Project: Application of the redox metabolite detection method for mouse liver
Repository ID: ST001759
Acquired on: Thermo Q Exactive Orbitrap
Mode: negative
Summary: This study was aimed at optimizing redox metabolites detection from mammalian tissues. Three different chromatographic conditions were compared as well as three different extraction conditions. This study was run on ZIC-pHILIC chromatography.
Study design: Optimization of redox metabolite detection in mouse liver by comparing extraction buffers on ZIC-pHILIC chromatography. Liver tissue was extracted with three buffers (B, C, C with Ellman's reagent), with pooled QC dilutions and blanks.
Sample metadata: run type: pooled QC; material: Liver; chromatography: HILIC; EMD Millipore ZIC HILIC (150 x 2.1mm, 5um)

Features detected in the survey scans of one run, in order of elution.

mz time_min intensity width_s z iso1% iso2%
260.992 9.83 3.0e4 12 - - -
226.083 9.83 2.9e4 5 - - -
708.107 9.83 2.4e4 11 - - -
341.109 9.83 2.0e4 6 - - -
441.180 9.83 1.9e4 15 - - -
244.033 9.83 1.9e4 9 - - -
353.201 9.83 1.9e4 11 - - -
752.067 9.83 1.9e4 9 - - -
199.991 9.83 1.8e4 9 - - -
426.938 9.85 5.8e4 9 - - -
359.043 9.85 4.9e4 6 - - -
286.060 9.85 1.0e5 6 - - -
251.024 9.85 9.1e4 12 - - -
697.055 9.85 9.0e4 11 1 24 14
160.062 9.85 7.8e4 18 - - -
364.991 9.85 5.9e4 9 1 18 -
123.999 9.85 5.1e4 15 - - -
224.023 9.85 5.0e4 8 - - -
963.092 9.85 4.7e4 15 - - -
386.064 9.85 3.5e4 5 - - -
340.079 9.85 3.4e4 9 - - -
133.014 9.85 3.4e4 8 - - -
157.051 9.85 3.0e4 84 - - -
96.985 9.85 2.6e4 27 - - -
112.999 9.85 2.5e4 8 - - -
309.174 9.85 2.3e4 19 - - -
352.061 9.85 2.3e4 3 - - -
371.084 9.85 2.2e4 8 - - -
362.992 9.85 2.1e4 5 - - -
308.981 9.85 2.0e4 12 - - -
358.047 9.85 2.0e4 5 - - -
122.991 9.85 2.0e4 9 - - -
318.083 9.85 1.9e4 6 - - -
390.081 9.85 1.9e4 3 - - -
675.072 9.87 1.6e5 9 1 27 12
326.961 9.87 8.0e4 11 - - -
116.960 9.88 5.0e4 251 - - -
719.036 9.88 3.6e4 14 - - -
326.026 9.88 2.7e4 12 - - -
376.055 9.88 2.7e4 9 - - -
